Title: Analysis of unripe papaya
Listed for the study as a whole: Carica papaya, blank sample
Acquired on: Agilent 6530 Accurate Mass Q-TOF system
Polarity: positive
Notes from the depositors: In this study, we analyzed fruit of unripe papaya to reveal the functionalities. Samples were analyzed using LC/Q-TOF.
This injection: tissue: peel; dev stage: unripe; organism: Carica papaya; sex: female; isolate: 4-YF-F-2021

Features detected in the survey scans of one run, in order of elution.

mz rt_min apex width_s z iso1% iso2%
484.383 40.50 2.3e3 33 - - -
408.309 40.50 2.2e3 4 - - -
279.158 40.50 2.1e3 6 - - -
218.212 40.50 2.0e3 5 - - -
141.113 40.50 1.2e3 21 - - -
274.273 40.51 2.3e3 4 - - -
393.289 40.51 2.3e3 6 - - -
572.432 40.52 1.7e3 2 - - -
352.301 40.53 1.4e3 2 - - -
429.238 40.53 1.4e3 5 - - -
436.342 40.53 1.4e3 7 - - -
274.274 40.55 1.7e3 2 - - -
393.293 40.55 1.6e3 1 - - -
413.263 40.60 1.5e3 2 - - -
924.014 40.61 2.1e3 21 - - -
218.211 40.61 1.7e3 21 - - -
158.964 40.63 1.6e3 21 - - -
246.241 40.65 1.6e3 8 - - -
352.305 40.65 1.8e3 25 - - -
239.128 40.67 1.3e3 8 - - -
616.462 40.70 1.5e3 45 - - -
141.110 40.72 1.2e3 2 - - -
185.115 40.74 1.7e3 3 - - -
694.140 40.75 2.1e3 21 - - -
185.117 40.77 1.8e3 2 - - -
572.436 40.78 1.8e3 16 - - -
274.273 40.79 2.0e3 18 - - -
458.420 40.80 1.7e3 7 - - -
246.240 40.80 1.3e3 2 - - -
185.115 40.82 1.8e3 8 - - -
429.384 40.82 1.7e3 8 - - -
458.419 40.84 1.8e3 7 - - -
450.363 40.84 1.9e3 14 - - -
408.309 40.85 1.9e3 20 - - -
396.331 40.86 1.9e3 8 - - -
445.406 40.86 2.7e3 13 - - -
472.435 40.87 2.7e3 13 - - -
440.357 40.88 2.2e3 38 - - -
424.281 40.91 1.2e3 7 - - -
748.036 40.92 1.7e3 12 - - -
472.434 40.95 2.6e3 8 - - -
60.045 40.95 2.4e3 22 - - -
572.435 40.96 1.9e3 11 - - -
616.463 40.96 1.4e3 9 - - -
528.416 40.96 1.4e3 2 - - -
274.272 40.97 1.8e3 10 - - -
500.466 40.98 2.6e3 11 1 36 -
218.210 40.99 2.2e3 10 - - -
396.334 41.02 1.7e3 4 - - -
616.465 41.04 1.3e3 8 - - -
182.189 41.06 3.0e3 15 - - -
484.383 41.06 2.2e3 52 - - -
528.408 41.06 1.4e3 1 - - -
924.015 41.07 2.2e3 21 - - -
111.091 41.07 1.9e3 11 - - -
102.127 41.08 2.5e3 15 - - -
408.310 41.09 1.7e3 13 - - -
694.141 41.10 2.2e3 21 1 38 -
528.414 41.10 1.4e3 2 - - -
246.243 41.11 1.3e3 8 - - -
97.076 41.13 1.8e3 16 - - -
528.407 41.13 1.4e3 4 - - -
246.240 41.16 1.4e3 5 - - -
158.963 41.18 1.4e3 7 - - -
616.463 41.19 1.2e3 8 - - -
408.309 41.21 2.1e3 4 - - -
368.423 41.22 1.8e3 12 - - -
748.037 41.22 1.6e3 9 - - -
274.273 41.22 2.3e3 11 - - -
188.200 41.23 2.5e3 12 - - -
391.280 41.24 1.2e3 3 - - -
396.331 41.26 1.5e3 9 - - -
459.484 41.27 1.3e3 6 - - -
616.463 41.28 1.2e3 14 - - -
408.309 41.28 2.1e3 21 - - -
214.252 41.29 2.0e3 10 - - -
155.128 41.29 1.6e3 6 - - -
231.251 41.30 2.7e3 2 - - -
666.638 41.30 1.3e3 25 - - -
528.410 41.33 1.7e3 49 - - -
396.333 41.33 1.3e3 4 - - -
258.276 41.38 1.3e3 8 - - -
274.276 41.39 1.6e3 1 - - -
258.279 41.39 1.3e3 8 - - -
413.268 41.41 1.2e3 10 - - -
141.113 41.43 1.2e3 13 - - -
413.266 41.45 1.4e3 23 - - -
924.015 41.45 2.1e3 21 - - -
424.281 41.45 1.2e3 10 - - -
694.141 41.47 2.1e3 21 1 45 -
450.362 41.50 1.3e3 9 - - -
239.128 41.50 1.2e3 9 - - -
314.286 41.51 1.8e3 7 - - -
616.462 41.53 1.3e3 6 - - -
368.424 41.54 2.2e3 30 - - -
396.330 41.55 1.4e3 2 - - -
396.334 41.55 1.4e3 7 - - -
444.394 41.57 1.2e3 22 - - -
572.435 41.58 1.9e3 56 - - -
314.283 41.58 1.6e3 2 - - -
